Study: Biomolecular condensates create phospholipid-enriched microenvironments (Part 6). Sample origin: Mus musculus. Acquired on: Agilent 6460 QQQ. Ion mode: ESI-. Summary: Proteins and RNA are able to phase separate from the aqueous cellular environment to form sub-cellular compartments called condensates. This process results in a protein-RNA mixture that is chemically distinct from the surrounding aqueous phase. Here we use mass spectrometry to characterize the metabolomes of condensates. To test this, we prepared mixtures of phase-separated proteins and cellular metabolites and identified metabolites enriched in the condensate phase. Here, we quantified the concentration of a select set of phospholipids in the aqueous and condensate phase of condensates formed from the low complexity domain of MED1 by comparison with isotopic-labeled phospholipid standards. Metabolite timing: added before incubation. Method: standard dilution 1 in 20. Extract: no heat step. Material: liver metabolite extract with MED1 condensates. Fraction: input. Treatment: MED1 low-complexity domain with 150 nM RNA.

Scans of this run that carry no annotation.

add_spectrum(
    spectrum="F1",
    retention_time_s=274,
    mz=[241.2000],
    y=[100]
)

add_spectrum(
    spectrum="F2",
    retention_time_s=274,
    mz=[241.0000],
    y=[100]
)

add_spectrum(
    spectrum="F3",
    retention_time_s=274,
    mz=[255.2000],
    y=[100]
)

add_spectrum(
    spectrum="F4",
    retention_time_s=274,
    mz=[255.2000],
    y=[100]
)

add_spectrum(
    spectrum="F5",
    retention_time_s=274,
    mz=[255.2000],
    y=[100]
)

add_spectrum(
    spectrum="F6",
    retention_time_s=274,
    mz=[255.2000],
    y=[100]
)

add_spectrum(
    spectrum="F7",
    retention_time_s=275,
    mz=[288.2900],
    y=[100]
)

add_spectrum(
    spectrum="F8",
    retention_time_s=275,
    mz=[241.2000],
    y=[100]
)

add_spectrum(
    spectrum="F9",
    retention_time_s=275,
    mz=[241.0000],
    y=[100]
)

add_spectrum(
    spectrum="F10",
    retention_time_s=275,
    mz=[255.2000],
    y=[100]
)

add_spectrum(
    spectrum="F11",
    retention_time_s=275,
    mz=[255.2000],
    y=[100]
)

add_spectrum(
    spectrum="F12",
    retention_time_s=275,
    mz=[255.2000],
    y=[100]
)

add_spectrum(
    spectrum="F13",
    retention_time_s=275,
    mz=[255.2000],
    y=[100]
)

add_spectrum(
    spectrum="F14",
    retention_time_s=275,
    mz=[288.2900],
    y=[100]
)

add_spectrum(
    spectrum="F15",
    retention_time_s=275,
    mz=[241.2000],
    y=[100]
)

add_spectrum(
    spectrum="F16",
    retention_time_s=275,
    mz=[241.0000],
    y=[100]
)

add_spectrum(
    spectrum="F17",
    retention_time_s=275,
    mz=[255.2000],
    y=[100]
)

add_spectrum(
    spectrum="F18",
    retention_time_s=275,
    mz=[255.2000],
    y=[100]
)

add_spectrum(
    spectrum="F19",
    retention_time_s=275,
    mz=[255.2000],
    y=[100]
)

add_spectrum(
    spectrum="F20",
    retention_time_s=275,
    mz=[255.2000],
    y=[100]
)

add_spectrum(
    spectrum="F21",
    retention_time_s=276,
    mz=[288.2900],
    y=[100]
)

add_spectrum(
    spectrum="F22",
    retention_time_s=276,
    mz=[241.2000],
    y=[100]
)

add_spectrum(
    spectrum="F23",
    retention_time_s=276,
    mz=[241.0000],
    y=[100]
)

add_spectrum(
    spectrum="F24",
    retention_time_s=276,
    mz=[255.2000],
    y=[100]
)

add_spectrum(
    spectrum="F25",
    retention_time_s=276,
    mz=[255.2000],
    y=[100]
)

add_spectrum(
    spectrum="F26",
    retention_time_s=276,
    mz=[255.2000],
    y=[100]
)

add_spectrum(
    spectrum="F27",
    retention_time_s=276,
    mz=[255.2000],
    y=[100]
)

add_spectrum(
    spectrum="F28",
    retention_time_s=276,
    mz=[288.2900],
    y=[100]
)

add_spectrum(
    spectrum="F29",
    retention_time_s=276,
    mz=[241.2000],
    y=[100]
)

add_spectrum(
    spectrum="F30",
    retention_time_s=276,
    mz=[241.0000],
    y=[100]
)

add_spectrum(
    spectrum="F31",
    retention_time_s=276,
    mz=[255.2000],
    y=[100]
)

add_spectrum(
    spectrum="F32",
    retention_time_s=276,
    mz=[255.2000],
    y=[100]
)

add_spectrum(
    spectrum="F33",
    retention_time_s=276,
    mz=[255.2000],
    y=[100]
)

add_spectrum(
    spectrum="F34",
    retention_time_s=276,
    mz=[255.2000],
    y=[100]
)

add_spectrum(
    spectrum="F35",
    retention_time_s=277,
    mz=[288.2900],
    y=[100]
)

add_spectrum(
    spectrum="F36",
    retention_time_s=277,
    mz=[241.2000],
    y=[100]
)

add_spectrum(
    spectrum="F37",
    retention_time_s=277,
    mz=[241.0000],
    y=[100]
)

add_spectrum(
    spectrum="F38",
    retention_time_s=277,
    mz=[255.2000],
    y=[100]
)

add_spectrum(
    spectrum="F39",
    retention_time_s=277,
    mz=[255.2000],
    y=[100]
)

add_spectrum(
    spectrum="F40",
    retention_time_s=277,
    mz=[255.2000],
    y=[100]
)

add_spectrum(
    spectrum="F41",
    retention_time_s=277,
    mz=[255.2000],
    y=[100]
)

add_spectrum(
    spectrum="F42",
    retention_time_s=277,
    mz=[288.2900],
    y=[100]
)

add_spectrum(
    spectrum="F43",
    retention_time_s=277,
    mz=[241.2000],
    y=[100]
)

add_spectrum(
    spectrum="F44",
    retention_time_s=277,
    mz=[241.0000],
    y=[100]
)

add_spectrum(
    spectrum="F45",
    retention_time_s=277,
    mz=[255.2000],
    y=[100]
)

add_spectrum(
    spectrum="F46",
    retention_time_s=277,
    mz=[255.2000],
    y=[100]
)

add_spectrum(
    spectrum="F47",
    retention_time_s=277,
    mz=[255.2000],
    y=[100]
)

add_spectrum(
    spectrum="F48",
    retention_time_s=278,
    mz=[255.2000],
    y=[100]
)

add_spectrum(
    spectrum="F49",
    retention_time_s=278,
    mz=[288.2900],
    y=[100]
)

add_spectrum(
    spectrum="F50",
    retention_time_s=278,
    mz=[241.2000],
    y=[100]
)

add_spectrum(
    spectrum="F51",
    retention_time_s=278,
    mz=[241.0000],
    y=[100]
)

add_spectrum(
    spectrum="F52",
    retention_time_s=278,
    mz=[255.2000],
    y=[100]
)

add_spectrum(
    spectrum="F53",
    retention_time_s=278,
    mz=[255.2000],
    y=[100]
)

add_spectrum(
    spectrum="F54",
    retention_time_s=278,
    mz=[255.2000],
    y=[100]
)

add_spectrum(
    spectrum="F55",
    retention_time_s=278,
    mz=[255.2000],
    y=[100]
)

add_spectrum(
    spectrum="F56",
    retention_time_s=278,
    mz=[288.2900],
    y=[100]
)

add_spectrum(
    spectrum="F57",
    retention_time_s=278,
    mz=[241.2000],
    y=[100]
)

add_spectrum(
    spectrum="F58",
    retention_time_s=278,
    mz=[241.0000],
    y=[100]
)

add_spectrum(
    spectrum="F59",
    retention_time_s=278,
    mz=[255.2000],
    y=[100]
)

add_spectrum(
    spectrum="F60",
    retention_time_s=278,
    mz=[255.2000],
    y=[100]
)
